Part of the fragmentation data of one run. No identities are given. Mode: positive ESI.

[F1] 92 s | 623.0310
mz,intensity
623.0310,100
558.0155,36
540.0062,85
477.9909,46
475.9938,27
455.9892,22
415.9720,21
413.9771,28
393.9698,38
351.9611,16
331.9534,23
289.9427,14
125.9901,13

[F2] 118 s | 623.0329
mz,intensity
623.0311,100
558.0166,49
540.0045,77
477.9891,49
475.9947,32
455.9872,29
415.9727,17
413.9801,26
393.9716,54
331.9533,41
289.9428,18

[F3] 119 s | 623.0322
mz,intensity
623.0317,100
558.0173,33
540.0084,76
477.9913,37
475.9934,28
455.9871,24
415.9714,18
413.9801,20
393.9700,33
331.9529,25
289.9428,21
269.9378,13

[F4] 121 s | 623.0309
mz,intensity
623.0321,100
558.0167,28
540.0059,71
477.9910,29
475.9951,23
455.9882,29
415.9733,15
413.9774,22
393.9760,36
331.9548,26
289.9433,19

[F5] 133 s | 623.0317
mz,intensity
623.0306,100
558.0157,27
540.0051,74
477.9892,34
475.9936,31
455.9883,25
415.9725,17
413.9768,26
393.9718,38
351.9605,17
331.9544,25
289.9439,21
125.9916,12

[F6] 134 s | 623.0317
mz,intensity
623.0318,100
558.0195,20
540.0069,71
477.9912,48
475.9948,27
455.9895,23
415.9720,26
413.9758,23
393.9716,43
331.9536,16
289.9432,21
269.9352,14
125.9909,14

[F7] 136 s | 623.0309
mz,intensity
623.0314,100
558.0151,20
540.0076,75
477.9888,31
475.9924,31
455.9862,22
413.9781,14
393.9704,37
331.9550,27
289.9417,14
269.9364,13
125.9917,14

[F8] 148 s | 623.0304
mz,intensity
623.0306,100
558.0148,21
540.0077,84
477.9893,40
475.9924,41
455.9871,32
415.9728,27
413.9789,30
393.9717,45
351.9605,24
331.9535,28
289.9439,20
125.9909,18

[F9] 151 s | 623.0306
mz,intensity
623.0334,100
558.0140,29
540.0087,71
477.9883,40
475.9932,26
455.9871,33
415.9726,24
413.9764,25
393.9721,38
351.9605,21
331.9559,32
289.9429,18

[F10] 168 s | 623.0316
mz,intensity
623.0328,100
540.0054,66
477.9861,28
393.9701,30

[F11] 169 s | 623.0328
mz,intensity
623.0310,100
540.0051,81
477.9885,44
455.9890,32
393.9701,36
331.9529,32

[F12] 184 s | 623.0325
mz,intensity
623.0294,100
540.0060,73
477.9894,43
475.9910,27
455.9873,37
393.9730,36

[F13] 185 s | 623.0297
mz,intensity
623.0295,100
540.0073,85
477.9890,53
393.9712,32
331.9523,29
291.1459,33

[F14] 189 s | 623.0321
mz,intensity
623.0298,100
540.0053,67
477.9889,31
475.9934,45
393.9694,31

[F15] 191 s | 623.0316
mz,intensity
623.0313,100
540.0064,82
477.9893,50
475.9940,38
455.9873,29
393.9689,33
289.9426,28

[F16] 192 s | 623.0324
mz,intensity
623.0311,100
558.0189,23
540.0063,74
455.9861,32
393.9717,45
289.9426,25

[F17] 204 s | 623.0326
mz,intensity
623.0331,100
540.0063,90
477.9901,41
393.9698,42
331.9547,36
291.1470,48

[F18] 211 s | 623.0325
mz,intensity
623.0294,100
558.0174,20
540.0059,58
477.9899,22
475.9943,27
413.9774,20
393.9716,28
291.1453,16

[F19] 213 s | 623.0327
mz,intensity
623.0312,100
540.0061,88
477.9888,39
475.9943,26
393.9708,47
351.9612,27
291.1457,31

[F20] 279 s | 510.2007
mz,intensity
510.1999,100
449.1759,12
435.1625,7
376.1546,7
375.1841,5
362.1458,13
268.1129,9
267.1103,99
264.1015,6

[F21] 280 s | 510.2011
mz,intensity
510.1999,100
449.1766,6
435.1591,8
431.1678,8
420.1788,5
376.1591,7
362.1441,11
291.1465,7
267.1104,22

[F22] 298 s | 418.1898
mz,intensity
418.1898,87
416.1748,37
400.1437,9
389.1923,7
388.1430,7
386.1278,12
373.1584,6
372.1486,6
370.1334,8
359.1461,7
355.1463,10
328.1626,6
327.1536,6
250.1113,6
233.1045,6
232.1006,100
221.1129,6
181.0858,19

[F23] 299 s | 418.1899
mz,intensity
418.1895,100
416.1738,35
400.1443,8
389.1908,7
388.1432,4
386.1256,11
373.1605,6
370.1322,7
359.1452,9
355.1456,7
343.1476,5
328.1631,5
327.1526,5
233.1017,6
232.1000,75
221.1133,5
181.0861,11
169.0893,5

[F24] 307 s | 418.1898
mz,intensity
418.1898,100
416.1744,4
402.1586,6
389.1914,8
388.1432,7
384.1482,3
373.1595,7
372.1483,3
359.1443,9
343.1497,4
328.1623,7
327.1550,5
250.1111,5
233.1027,5
232.1004,76
221.1128,5
181.0858,13
169.0896,4

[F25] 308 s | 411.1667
mz,intensity
411.1656,100
409.1522,4
395.1356,5
383.1721,7
381.1203,7
367.1425,7
353.1244,7
350.1363,4
349.1273,4
322.1419,7
321.1352,4
243.0878,5
226.0792,12
225.0772,78
215.0920,5
181.0859,12
163.0512,4
162.0650,4

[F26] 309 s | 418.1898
mz,intensity
418.1893,100
416.1740,4
402.1581,6
389.1910,8
388.1424,7
384.1476,3
373.1591,7
372.1483,3
359.1441,9
343.1491,4
328.1615,7
327.1549,6
250.1108,6
233.1025,5
232.1003,77
221.1124,5
181.0856,14
169.0894,4

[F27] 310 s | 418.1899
mz,intensity
418.1895,100
416.1745,9
402.1590,6
389.1915,8
388.1426,7
373.1596,7
372.1483,4
359.1444,9
355.1477,4
343.1494,4
328.1620,7
327.1548,6
250.1110,6
233.1027,6
232.1003,93
221.1130,6
181.0859,16
169.0897,5

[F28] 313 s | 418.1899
mz,intensity
418.1893,93
416.1737,33
402.1602,6
400.1432,10
389.1912,7
388.1430,8
386.1264,12
373.1617,7
370.1323,8
359.1443,10
355.1471,10
328.1615,7
327.1540,6
250.1108,7
233.1026,6
232.1002,100
221.1128,6
181.0856,19

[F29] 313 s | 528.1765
mz,intensity
528.1752,81
526.1740,13
292.1483,21
291.1454,100
261.0983,5
238.0384,52
221.0346,5
220.0276,14
181.0845,4
175.0477,10
174.0398,15
123.0665,22

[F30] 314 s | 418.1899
mz,intensity
418.1893,94
416.1736,71
400.1436,18
389.1930,7
388.1420,7
386.1273,21
382.1336,9
373.1596,8
370.1320,11
359.1432,10
355.1466,14
328.1624,7
250.1121,8
248.0956,10
233.1035,7
232.1004,100
221.1129,8
181.0858,18

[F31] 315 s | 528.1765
mz,intensity
528.1760,72
526.1733,7
292.1497,13
291.1454,100
275.1142,5
261.0985,4
245.1015,3
238.0378,42
223.0134,5
221.0347,5
220.0273,11
191.0414,6
181.0853,4
176.0553,6
175.0479,8
174.0395,11
130.0672,4
123.0662,19

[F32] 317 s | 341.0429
mz,intensity
341.0428,100
339.0443,60
326.0161,14
325.0113,66
324.0184,10
323.0134,44
297.0170,11
295.0186,7
259.0826,7
245.1037,6
244.0953,5
231.0875,18
216.0997,17
215.0922,14
188.1040,7
187.0979,7
123.0662,55
81.0441,5

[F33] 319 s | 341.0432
mz,intensity
341.0428,100
339.0456,59
326.0145,9
325.0116,56
324.0157,7
323.0136,33
297.0172,9
231.0881,14
216.1003,15
215.0940,18
123.0660,32
81.0440,6

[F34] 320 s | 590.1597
mz,intensity
590.1588,63
300.0214,25
292.1474,9
291.1448,100
284.9972,14
282.0108,8
266.9866,18
253.0265,8
235.0146,9
206.0152,9
123.0667,5

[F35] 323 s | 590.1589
mz,intensity
590.1588,70
300.0210,33
292.1476,16
291.1459,100
284.9994,14
282.0096,9
266.9876,25
253.0245,10
235.0145,6
219.9909,5
206.0159,6
190.9926,5
123.0669,6

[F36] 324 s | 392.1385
mz,intensity
392.1384,17
363.1492,16
362.1461,100
346.1146,14
345.1391,7
344.1354,39
332.1008,7
328.1035,8
316.1054,18
315.1004,14
301.1164,9
300.1117,11
283.1063,8
258.0875,15
240.0797,6
231.0779,6
230.0935,8
149.0233,8

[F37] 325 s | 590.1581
mz,intensity
590.1578,69
300.0213,30
292.1484,16
291.1454,100
284.9978,13
282.0088,10
266.9870,21
253.0247,9
235.0139,6
219.9915,5
206.0151,8
123.0663,7

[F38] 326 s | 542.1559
mz,intensity
542.1553,100
495.1465,7
465.1030,6
462.1254,7
433.1276,7
432.1684,37
291.1463,12
159.0200,4

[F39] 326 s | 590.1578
mz,intensity
590.1577,74
588.1413,6
300.0212,35
292.1488,13
291.1447,100
284.9958,13
282.0128,8
266.9865,28
253.0245,12
235.0143,8
206.0163,8
190.9934,5
123.0660,6

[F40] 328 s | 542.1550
mz,intensity
542.1555,100
465.1030,8
462.1253,6
444.1717,5
433.1306,8
432.1699,34
375.1342,5
291.1449,12
241.1052,5

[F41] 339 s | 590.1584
mz,intensity
590.1576,71
302.0163,3
300.0202,32
292.1483,12
291.1448,100
284.9974,6
282.0095,8
275.1141,3
266.9861,13
253.0242,11
238.0015,4
235.0131,9
220.0442,4
219.9918,5
206.0154,10
190.9919,6
173.0355,3
123.0661,6

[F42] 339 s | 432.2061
mz,intensity
432.2053,50
232.1002,100
181.0854,17
169.0891,5

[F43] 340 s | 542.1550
mz,intensity
542.1543,100
524.1440,3
495.1479,5
480.1271,3
465.0977,8
462.1259,7
447.1413,3
444.1704,3
433.1696,6
433.1256,9
432.1685,37
403.1692,2
402.1232,3
375.1333,6
359.1546,3
291.1446,12
290.1370,4
159.0194,2

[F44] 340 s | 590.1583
mz,intensity
590.1573,70
302.0156,3
300.0201,35
292.1481,14
291.1448,100
284.9964,3
282.0094,8
266.9866,9
253.0236,16
237.9999,5
235.0143,12
220.0441,4
219.9900,8
206.0150,11
203.9959,3
190.9924,6
173.0362,3
123.0658,7

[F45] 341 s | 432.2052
mz,intensity
432.2053,64
233.1033,7
232.1002,100
181.0849,19
169.0890,5

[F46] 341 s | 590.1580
mz,intensity
590.1575,50
302.0160,3
300.0203,36
292.1487,14
291.1448,100
282.0101,7
266.9866,8
253.0242,17
249.9834,3
238.0013,6
235.0141,11
220.0445,4
219.9908,8
206.0152,11
202.0337,3
190.9926,7
188.0547,3
123.0663,8

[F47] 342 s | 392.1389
mz,intensity
392.1378,100
363.1469,8
362.1461,66
346.1127,5
345.1383,9
344.1334,27
316.1014,8
315.0983,6

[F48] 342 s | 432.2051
mz,intensity
432.2050,53
233.1021,6
232.1004,100
181.0858,16
169.0891,5

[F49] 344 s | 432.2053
mz,intensity
432.2045,66
416.1733,2
400.1796,2
341.1637,2
233.1029,6
232.0999,100
231.0963,3
182.0882,2
181.0857,19
169.0891,4

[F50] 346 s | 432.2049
mz,intensity
432.2056,43
416.1753,1
402.1586,1
401.1878,1
400.1790,2
370.1325,1
341.1665,2
233.1028,7
232.1005,100
231.0969,3
182.0897,2
181.0857,17
169.0898,5

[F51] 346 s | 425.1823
mz,intensity
425.1821,74
232.0962,5
226.0799,20
225.0772,100
181.0865,23

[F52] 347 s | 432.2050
mz,intensity
432.2056,43
416.1752,1
402.1568,1
400.1797,2
370.1328,1
341.1662,2
233.1024,7
232.1006,100
231.0979,3
182.0895,2
181.0860,18
169.0898,4

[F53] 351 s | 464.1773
mz,intensity
464.1772,100
436.1809,2
435.1793,12
434.1336,3
420.1537,4
419.1476,7
405.1326,10
387.1759,2
370.1694,2
341.1708,11
296.0996,2
279.0900,5
278.0882,62
267.1008,6
232.0966,3
215.0781,4
182.0887,2
181.0857,21

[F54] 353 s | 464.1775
mz,intensity
464.1771,100
436.1830,2
435.1793,12
420.1541,4
419.1482,7
406.1357,2
405.1328,11
401.1398,2
370.1686,3
341.1702,11
296.0991,3
279.0906,5
278.0883,64
267.1006,8
263.0654,2
232.0967,3
215.0786,4
181.0860,18

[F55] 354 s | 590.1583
mz,intensity
590.1572,70
302.0185,2
300.0207,34
292.1495,14
291.1449,100
284.9972,8
282.0095,8
266.9859,19
261.0976,2
253.0253,11
238.0007,5
235.0143,10
220.0441,3
219.9901,5
206.0155,8
190.9924,7
173.0367,3
123.0660,8

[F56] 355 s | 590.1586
mz,intensity
590.1578,78
302.0172,3
301.0220,3
300.0201,36
292.1481,14
291.1449,100
284.9973,7
282.0100,8
266.9868,12
253.0245,14
238.0011,5
235.0145,9
220.0450,4
219.9903,7
208.0177,3
206.0145,10
190.9926,5
123.0661,8

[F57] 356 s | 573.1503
mz,intensity
573.1501,19
554.1375,45
510.1603,13
509.1566,48
507.1416,21
496.1311,11
495.1348,19
494.1332,100
492.1186,10
491.1470,13
478.1772,9
474.1614,22
465.1358,20
460.1490,9
447.1260,17
433.1628,46
418.1413,8
359.1523,8

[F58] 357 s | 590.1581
mz,intensity
590.1578,60
302.0157,4
300.0204,41
292.1484,15
291.1450,100
284.9978,3
282.0098,8
266.9861,9
253.0242,17
249.9835,3
238.0012,6
235.0144,14
220.0448,5
219.9909,8
208.0170,3
206.0156,12
190.9922,7
123.0663,7

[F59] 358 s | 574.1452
mz,intensity
572.1478,7
496.1321,16
495.1374,28
494.1347,100
492.1190,9
478.1749,11
474.1623,19
465.1363,23
463.1192,8
460.1472,9
447.1252,14
434.1658,12
433.1638,47
418.1437,10
417.1468,10
407.1752,8
388.1443,7
359.1537,10

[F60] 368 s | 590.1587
mz,intensity
590.1583,41
302.0174,2
300.0209,24
292.1487,15
291.1454,100
286.9938,3
284.9975,29
283.9985,2
282.0098,11
269.9738,4
268.9832,5
267.9920,5
266.9868,50
265.9844,2
261.0997,2
251.9621,2
206.0164,3
123.0662,7

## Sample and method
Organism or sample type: Burkholderia cenocepacia
Mass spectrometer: impact II
Preparation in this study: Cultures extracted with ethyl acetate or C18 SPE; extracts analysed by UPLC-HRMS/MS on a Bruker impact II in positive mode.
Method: positive mode, impact II
Medium: M9 minimal medium
Extract: ethyl acetate
Strain: J2315
Genotype: wild type
Project: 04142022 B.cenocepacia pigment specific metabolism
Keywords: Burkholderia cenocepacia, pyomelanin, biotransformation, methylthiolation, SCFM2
